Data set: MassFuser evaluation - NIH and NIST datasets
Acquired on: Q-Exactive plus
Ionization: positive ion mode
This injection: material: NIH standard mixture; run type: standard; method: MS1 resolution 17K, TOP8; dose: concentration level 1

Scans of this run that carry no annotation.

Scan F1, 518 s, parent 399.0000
295.9632 24 / 320.0443 66 / 324.9662 67 / 338.9825 42 / 339.9901 1000 / 340.9936 97 / 351.9535 26 / 355.0136 210 / 356.0171 22 / 366.9772 419 / 367.9805 44

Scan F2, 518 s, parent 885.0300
335.0316 21 / 385.0088 81 / 387.0066 27 / 392.9904 88 / 394.9874 70 / 453.0115 1000 / 454.0149 223 / 455.0089 867 / 456.0114 81

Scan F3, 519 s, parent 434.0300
184.0455 23 / 320.0443 38 / 322.0416 60 / 326.9633 31 / 340.9793 47 / 341.9874 1000 / 342.9908 366 / 343.9848 240 / 357.0108 326 / 358.0139 138 / 359.0086 78 / 368.9745 457 / 369.9777 192 / 370.9722 130

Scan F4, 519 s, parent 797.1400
203.0704 37 / 267.0625 165 / 367.1157 218 / 368.1195 21 / 385.0095 44 / 392.9904 81 / 453.0116 1000 / 454.0150 100

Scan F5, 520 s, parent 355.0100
276.0981 32 / 320.0441 163 / 324.9660 38 / 339.9903 1000 / 340.9940 96 / 355.0136 997

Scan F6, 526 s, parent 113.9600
55.9350 83 / 62.0243 21 / 69.0701 24 / 70.0653 20 / 71.0294 1000 / 71.9296 64 / 72.0813 22 / 72.9374 341 / 79.0542 23 / 80.0345 185 / 90.0007 123 / 90.9478 127 / 91.0008 148 / 96.0808 137 / 99.0059 78 / 100.0057 53

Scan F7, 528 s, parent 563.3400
215.0324 255 / 227.1068 71 / 245.1167 72 / 261.1483 1000 / 262.1529 478 / 263.1591 209 / 309.0735 132 / 351.0847 193 / 444.1909 74 / 445.1949 72 / 473.1867 62 / 475.2478 177 / 493.2583 306 / 494.2631 183 / 499.1028 283 / 531.1265 61 / 544.2087 318 / 545.2083 331

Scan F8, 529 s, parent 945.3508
186.0651 202 / 367.1519 1000 / 367.2458 992 / 368.1549 91 / 368.2486 62 / 601.2043 111 / 602.2080 26

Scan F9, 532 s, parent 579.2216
243.1014 128 / 246.0894 89 / 271.0960 148 / 272.1033 92 / 415.1566 73 / 429.1771 76 / 430.1312 73 / 431.1469 126 / 443.1906 287 / 457.1671 136 / 461.1602 203 / 462.1638 160 / 471.1820 224 / 487.1694 74 / 490.1621 71 / 531.1987 82 / 543.2014 1000 / 544.2057 249

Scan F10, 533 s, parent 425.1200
81.0703 107 / 139.0363 246 / 149.0598 127 / 189.0548 107 / 199.0758 37 / 219.0661 253 / 227.0706 718 / 249.0521 732 / 250.0548 118 / 309.0739 252 / 322.0842 40 / 337.1062 108 / 351.1246 53 / 365.1027 158 / 381.1328 121 / 397.1285 1000 / 398.1317 162 / 425.1231 436

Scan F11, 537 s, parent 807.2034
57.0704 23 / 85.0650 53 / 209.1149 52 / 225.0155 100 / 269.0815 78 / 411.1417 1000 / 412.1444 108

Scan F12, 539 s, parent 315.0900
51.9397 6 / 56.9674 6 / 81.0703 9 / 93.0701 10 / 149.0603 18 / 175.0394 36 / 187.1485 13 / 268.9106 9 / 281.0426 62 / 282.0521 84 / 285.0398 37 / 297.1490 9 / 299.0545 181 / 300.0617 175 / 315.0856 1000

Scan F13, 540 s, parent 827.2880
83.0493 55 / 85.0649 26 / 207.0990 48 / 209.1152 29 / 225.0157 45 / 238.9949 84 / 254.0185 113 / 255.0262 94 / 339.0853 36 / 411.1416 514 / 412.1443 46 / 439.1365 1000 / 440.1400 116

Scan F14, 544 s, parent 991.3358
83.0493 60 / 207.0991 48 / 238.9950 83 / 254.0184 126 / 255.0261 96 / 339.0837 46 / 439.1364 1000 / 440.1400 108

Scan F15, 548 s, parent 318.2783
107.0852 21 / 170.1903 1000 / 171.1930 60 / 270.2782 45 / 300.2677 260 / 301.2705 51 / 313.0377 151 / 318.2768 671

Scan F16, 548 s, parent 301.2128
69.0702 22 / 81.0696 19 / 89.0597 32 / 107.0854 24 / 133.0855 24 / 204.1107 24 / 237.9086 50 / 286.0460 28 / 301.2130 1000

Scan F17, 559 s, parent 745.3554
267.0625 173 / 367.1158 48 / 401.2300 1000 / 402.2337 173

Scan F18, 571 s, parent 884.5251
58.0656 1000 / 275.1386 464 / 276.1419 35 / 332.1966 93 / 360.1919 817 / 361.1951 87 / 445.2447 488 / 446.2477 60 / 544.3129 88

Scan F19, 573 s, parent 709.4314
135.0803 20 / 189.1274 161 / 205.1587 39 / 259.2054 113 / 273.2210 291 / 274.2243 30 / 301.2156 1000 / 302.2189 102 / 319.2264 223 / 320.2298 26

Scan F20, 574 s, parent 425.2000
175.0391 86 / 179.0340 346 / 203.0339 136 / 217.0858 115 / 231.1011 86 / 235.0966 179 / 259.0965 304 / 267.0650 172 / 273.1491 104 / 295.0596 1000 / 296.0634 105 / 315.1579 303 / 323.1210 111 / 351.1229 830 / 352.1257 129 / 379.1919 191 / 407.1855 448 / 408.1861 81

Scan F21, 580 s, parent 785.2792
85.0649 25 / 209.1149 35 / 238.9950 83 / 254.0186 128 / 255.0259 82 / 339.0839 31 / 441.1522 1000 / 442.1551 143

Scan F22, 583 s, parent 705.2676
320.0647 89 / 327.1223 383 / 328.1271 54 / 335.0886 172 / 349.1070 40 / 361.1413 458 / 362.1454 68 / 367.1155 1000 / 368.1188 141

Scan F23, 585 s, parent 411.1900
93.0699 33 / 105.0335 145 / 121.1020 21 / 135.1168 106 / 159.9818 50 / 224.0083 98 / 225.0157 92 / 247.1324 96 / 259.0600 27 / 309.0728 1000 / 310.0764 119 / 393.1695 63

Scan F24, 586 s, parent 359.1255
54.0640 14 / 68.0223 15 / 91.9290 20 / 219.1016 77 / 250.9523 18 / 313.0366 26 / 342.2436 22 / 359.1256 1000

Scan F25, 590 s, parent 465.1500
58.9461 35 / 58.9495 38 / 132.0716 47 / 136.0769 65 / 139.0364 74 / 220.9065 202 / 227.0706 1000 / 228.0739 92 / 249.0518 757 / 318.9594 230 / 348.9698 68 / 385.8821 57 / 447.1462 300

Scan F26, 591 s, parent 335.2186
51.0351 35 / 317.2105 105 / 335.2189 1000

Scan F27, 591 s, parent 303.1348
88.0757 13 / 157.0626 535 / 158.0660 25 / 208.8835 12 / 226.8937 16 / 303.1351 1000

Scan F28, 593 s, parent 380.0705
55.9349 121 / 129.0697 43 / 149.0963 419 / 163.0386 61 / 189.0557 65 / 190.0583 51 / 232.1051 50 / 233.9985 47 / 235.0052 188 / 254.0552 154 / 256.0608 1000 / 264.0064 152 / 277.1064 395 / 278.1104 122 / 310.1087 118 / 312.1235 42 / 319.1544 283 / 320.1570 52

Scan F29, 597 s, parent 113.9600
55.9349 61 / 62.0241 42 / 71.0294 1000 / 71.9296 37 / 72.9375 223 / 79.0546 21 / 80.0345 154 / 90.0009 170 / 90.9478 86 / 91.0009 178 / 91.9996 37 / 96.0809 112 / 99.0062 67 / 100.0060 42

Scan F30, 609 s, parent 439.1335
238.9950 156 / 254.0184 355 / 255.0259 125 / 291.0648 43 / 292.0685 45 / 293.0436 31 / 293.0783 26 / 311.0545 153 / 339.0841 1000 / 340.0875 101 / 383.1126 221 / 384.1153 23 / 439.1343 210

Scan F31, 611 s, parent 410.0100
108.8954 27 / 116.1325 24 / 274.0594 32 / 291.0650 1000 / 292.0702 138 / 310.9999 27 / 350.9952 417 / 364.9750 233 / 366.0202 94 / 369.0060 372 / 410.0073 181

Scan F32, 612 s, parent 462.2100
67.0546 35 / 85.0649 71 / 227.0706 353 / 228.0739 209 / 229.0765 38 / 231.0291 881 / 232.0325 71 / 233.0445 1000 / 234.0482 68 / 299.0912 149 / 317.1021 243

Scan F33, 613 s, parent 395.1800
56.9025 23 / 58.9354 26 / 103.0614 157 / 187.1933 36 / 204.0399 122 / 214.9905 33 / 232.8712 27 / 242.0953 33 / 253.0830 57 / 254.0899 36 / 268.1046 36 / 293.0817 43 / 309.1060 31 / 395.1837 1000

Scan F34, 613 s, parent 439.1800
195.0289 53 / 231.0653 26 / 238.9953 21 / 249.0755 24 / 254.0195 44 / 255.0259 27 / 293.0436 117 / 311.0545 578 / 312.0578 64 / 339.0842 142 / 365.1028 71 / 383.1129 1000 / 384.1163 132 / 407.1474 22 / 439.1790 79

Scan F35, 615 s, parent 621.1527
315.0626 752 / 316.0667 105 / 329.0782 1000 / 330.0819 133

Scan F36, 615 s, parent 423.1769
69.0232 23 / 132.0831 25 / 286.1741 33 / 302.8529 27 / 364.0026 50 / 390.9899 43 / 392.0001 155 / 423.1780 1000

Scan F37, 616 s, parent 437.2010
179.0701 28 / 247.0608 239 / 265.0702 36 / 277.1071 36 / 319.1548 38 / 363.0872 85 / 381.0975 1000 / 382.1004 186 / 437.1968 423

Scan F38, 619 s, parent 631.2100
238.9948 53 / 239.9982 36 / 254.0188 206 / 255.0224 138 / 256.0254 28 / 307.0961 1000 / 308.0993 335 / 309.1005 27 / 323.0891 21 / 324.0931 23 / 329.0782 42 / 330.0817 58

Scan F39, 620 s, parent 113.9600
55.9349 80 / 62.0243 48 / 71.0295 1000 / 71.9296 62 / 72.0813 21 / 72.9374 240 / 80.0346 202 / 90.0010 128 / 90.9478 89 / 91.0011 200 / 91.9996 41 / 96.0808 129 / 99.0062 80 / 100.0060 70 / 100.0244 24

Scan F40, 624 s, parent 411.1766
69.0704 68 / 91.9310 74 / 216.0761 1000 / 351.1605 130 / 411.1756 392

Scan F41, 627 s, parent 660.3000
150.1549 55 / 185.9404 56 / 266.9944 63 / 310.0120 219 / 354.0398 1000 / 355.0457 85 / 372.0510 213

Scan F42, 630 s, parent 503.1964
84.9597 25 / 137.0600 53 / 151.0755 270 / 165.0912 16 / 197.0125 18 / 201.0432 19 / 203.1062 22 / 221.0126 342 / 222.0196 103 / 227.0706 19 / 239.0229 353 / 240.0307 89 / 321.1000 76 / 337.0965 17 / 351.1129 169 / 473.1496 49 / 488.1732 56 / 503.1956 1000

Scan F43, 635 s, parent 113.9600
55.9350 86 / 62.0244 22 / 71.0294 1000 / 71.9297 43 / 72.0813 25 / 72.9375 230 / 80.0346 260 / 90.0008 171 / 90.9478 106 / 91.0009 182 / 91.9996 22 / 96.0808 118 / 99.0059 71 / 100.0060 58 / 100.0245 56 / 113.9639 22

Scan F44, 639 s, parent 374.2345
139.0755 198 / 151.0755 1000 / 152.0788 179 / 163.0753 100 / 165.0546 315 / 165.0913 232 / 167.0706 305 / 168.0745 46 / 179.1067 343 / 180.1105 95 / 189.0911 93 / 191.1066 133 / 202.0992 98 / 217.1224 321 / 218.1259 51 / 235.1329 611 / 236.1359 167 / 345.0592 46

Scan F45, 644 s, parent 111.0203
56.9653 106 / 60.0448 35 / 70.0129 21 / 77.9990 21 / 78.9990 21 / 79.0181 86 / 87.0042 181 / 88.0044 1000 / 89.0020 242 / 97.0096 509 / 98.0073 126 / 106.0148 28

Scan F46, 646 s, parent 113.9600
55.9350 60 / 62.0242 50 / 71.0294 1000 / 71.9296 35 / 72.9374 226 / 79.0544 41 / 80.0346 215 / 90.0008 167 / 90.9477 106 / 91.0010 205 / 96.0809 89 / 99.0059 90 / 100.0060 75 / 100.0243 40

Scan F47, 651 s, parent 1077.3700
55.0548 26 / 83.0493 557 / 227.0703 102 / 245.0809 22 / 251.0682 31 / 281.1169 32 / 327.1228 78 / 349.1051 81 / 357.1102 716 / 358.1137 93 / 409.1262 1000 / 410.1294 116

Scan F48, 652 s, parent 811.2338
83.0494 280 / 227.0705 58 / 327.1223 66 / 349.1037 23 / 409.1265 174 / 410.1299 26 / 425.1000 1000 / 426.1041 118 / 485.3022 34

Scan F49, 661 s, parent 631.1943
317.1149 908 / 318.1181 106 / 337.0683 1000 / 338.0714 122

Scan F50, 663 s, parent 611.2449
317.1148 1000 / 318.1197 106 / 337.0681 112

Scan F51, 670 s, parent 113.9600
55.9349 71 / 62.0243 43 / 71.0295 1000 / 71.9297 41 / 72.0813 35 / 72.9375 223 / 79.0545 35 / 80.0346 209 / 90.0009 226 / 90.9479 88 / 91.0010 209 / 91.9992 29 / 96.0807 72 / 99.0061 77 / 100.0059 81 / 100.0244 41

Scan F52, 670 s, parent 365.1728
206.9297 8 / 224.9390 6 / 262.0029 8 / 265.0264 40 / 277.0261 7 / 277.1189 7 / 302.1276 14 / 303.1353 8 / 305.0205 23 / 334.1537 203 / 335.1599 70 / 351.0269 26 / 365.1729 1000

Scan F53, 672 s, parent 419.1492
161.0239 7 / 231.0653 6 / 243.0649 6 / 267.1010 17 / 285.1119 79 / 286.1140 11 / 327.0026 6 / 359.0902 5 / 365.1029 14 / 377.1021 7 / 383.1269 8 / 387.0246 114 / 388.0285 18 / 401.1388 37 / 402.1418 7 / 419.1493 1000

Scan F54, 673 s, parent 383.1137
84.9599 296 / 102.9701 53 / 175.0752 17 / 263.0587 15 / 265.0032 23 / 277.0015 79 / 277.0751 17 / 285.0429 208 / 286.0460 23 / 287.0591 86 / 303.0522 122 / 305.0695 62 / 327.0509 21 / 327.0877 27 / 337.1116 43 / 355.1220 572 / 356.1252 74 / 383.1168 1000

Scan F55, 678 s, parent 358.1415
311.2000 369 / 312.2028 177 / 317.0786 81 / 317.1144 1000 / 318.1180 116 / 335.0880 95

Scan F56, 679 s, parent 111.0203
56.9653 97 / 60.0448 36 / 78.9990 20 / 79.0181 74 / 87.0042 182 / 88.0043 1000 / 89.0020 245 / 97.0096 529 / 98.0072 139 / 106.0150 21

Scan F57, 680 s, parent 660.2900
201.8870 68 / 240.0083 77 / 280.0036 74 / 308.0349 63 / 318.0192 291 / 336.0288 1000 / 337.0351 97 / 354.0420 316 / 550.1472 74

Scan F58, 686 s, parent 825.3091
57.0704 221 / 85.0649 23 / 163.0390 131 / 227.0704 298 / 228.0736 25 / 245.0807 541 / 246.0841 50 / 251.0677 100 / 255.1016 27 / 269.0804 86 / 299.0906 85 / 329.1382 107 / 351.1205 143 / 377.1359 88 / 411.1416 1000 / 412.1448 132 / 437.1568 184 / 438.1604 26

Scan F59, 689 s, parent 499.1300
69.0702 124 / 163.0391 1000 / 164.0426 42 / 181.0495 135 / 219.1013 70 / 255.1012 122 / 269.0806 667 / 270.0844 55 / 287.0910 161 / 299.0908 645 / 300.0951 54 / 305.1172 96 / 337.1433 49 / 355.1553 68 / 385.1328 64 / 403.1415 46 / 411.1125 25

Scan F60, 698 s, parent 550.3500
81.0699 54 / 109.0660 39 / 110.0208 42 / 128.0319 228 / 284.1945 41 / 315.3246 46 / 446.2025 49 / 463.3164 64 / 489.1868 55 / 490.1894 178 / 550.3452 1000

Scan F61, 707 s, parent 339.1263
121.0284 648 / 135.0441 72 / 149.0596 148 / 151.0753 26 / 217.1228 68 / 271.0598 1000 / 272.0624 82 / 339.1226 49

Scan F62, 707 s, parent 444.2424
55.9349 30 / 90.9477 20 / 194.0023 72 / 264.0441 24 / 294.1278 20 / 311.1292 22 / 324.1385 104 / 344.1808 247 / 345.1825 21 / 347.1668 223 / 348.1692 27 / 362.1904 1000 / 363.1931 162 / 365.1773 142 / 376.1704 62

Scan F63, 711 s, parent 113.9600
55.9350 76 / 62.0241 44 / 71.0294 1000 / 71.9297 88 / 72.0812 21 / 72.9374 354 / 80.0346 192 / 90.0007 225 / 90.9477 154 / 91.0009 273 / 91.9998 40 / 96.0809 81 / 99.0062 111 / 100.0058 95 / 100.0244 50 / 113.9634 23

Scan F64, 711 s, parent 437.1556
295.0588 57 / 307.0593 212 / 331.0959 42 / 335.0910 1000 / 336.0936 118 / 349.1069 118 / 350.1148 537 / 351.1187 60 / 363.1235 53 / 377.1375 22 / 405.1316 83 / 419.1469 30 / 437.1557 117

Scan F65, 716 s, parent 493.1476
60.9154 36 / 81.0702 36 / 90.9767 55 / 101.0713 199 / 158.9648 40 / 159.0060 182 / 214.2681 47 / 302.2921 41 / 307.0937 39 / 325.1044 1000 / 325.1399 42 / 326.1073 60 / 357.1314 589 / 482.3621 44

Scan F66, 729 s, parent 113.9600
55.9349 64 / 59.0609 23 / 62.0242 62 / 71.0294 1000 / 71.9297 65 / 72.0810 41 / 72.9374 294 / 73.0762 22 / 80.0346 222 / 90.0007 211 / 90.9478 132 / 91.0008 287 / 96.0808 52 / 99.0061 135 / 100.0058 91 / 100.0242 40 / 113.9638 40

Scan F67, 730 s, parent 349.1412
90.9767 16 / 291.2275 16 / 349.1415 1000

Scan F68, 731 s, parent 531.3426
69.0703 22 / 83.0857 45 / 89.0596 43 / 97.1011 39 / 137.0233 299 / 166.0863 22 / 180.1016 38 / 360.2889 38 / 377.3167 42 / 378.3010 130 / 395.3271 1000 / 396.3303 153 / 531.3423 63

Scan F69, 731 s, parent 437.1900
61.0889 119 / 151.0757 243 / 157.0627 596 / 231.0690 179 / 285.1258 1000 / 308.0196 168

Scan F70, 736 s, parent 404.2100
69.0706 29 / 83.0493 362 / 125.9987 34 / 135.1172 35 / 199.0159 109 / 227.0704 177 / 257.0820 35 / 259.0968 38 / 285.0753 49 / 286.0832 140 / 287.0898 173 / 297.1455 35 / 317.1015 38 / 325.1431 153 / 327.1215 83 / 357.1716 32 / 387.1808 1000 / 388.1848 175

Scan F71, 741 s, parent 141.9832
56.9427 32 / 56.9652 80 / 70.0129 202 / 72.9374 78 / 79.0180 1000 / 86.0037 56 / 88.0232 531 / 90.9476 50 / 95.0089 26 / 97.0286 30 / 113.9637 191 / 116.9718 35 / 118.9674 158 / 131.9743 80

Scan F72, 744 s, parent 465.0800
69.0702 499 / 210.0679 108 / 221.0603 87 / 266.0021 93 / 284.0125 615 / 287.0004 305 / 297.9909 123 / 302.0233 89 / 305.0119 214 / 312.0073 831 / 313.0087 81 / 325.9859 141 / 328.0016 144 / 333.0062 157 / 346.0137 408 / 355.9976 1000 / 357.0028 115 / 374.0089 678

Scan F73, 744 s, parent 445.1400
59.0608 151 / 69.0705 37 / 119.0860 38 / 209.0124 38 / 294.0201 33 / 295.0265 150 / 312.0306 256 / 313.0374 773 / 314.0408 43 / 330.0421 52 / 331.0486 558 / 349.0600 45 / 381.1003 189 / 399.1112 1000 / 400.1151 114 / 405.1682 231 / 417.1210 184 / 418.1301 30

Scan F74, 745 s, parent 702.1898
69.0699 41 / 89.0596 102 / 125.0262 52 / 147.0447 370 / 227.2009 1000 / 319.1929 79 / 329.0110 122 / 337.2048 396 / 347.0194 69 / 566.0688 128 / 634.1261 98 / 641.0760 69 / 702.1876 89
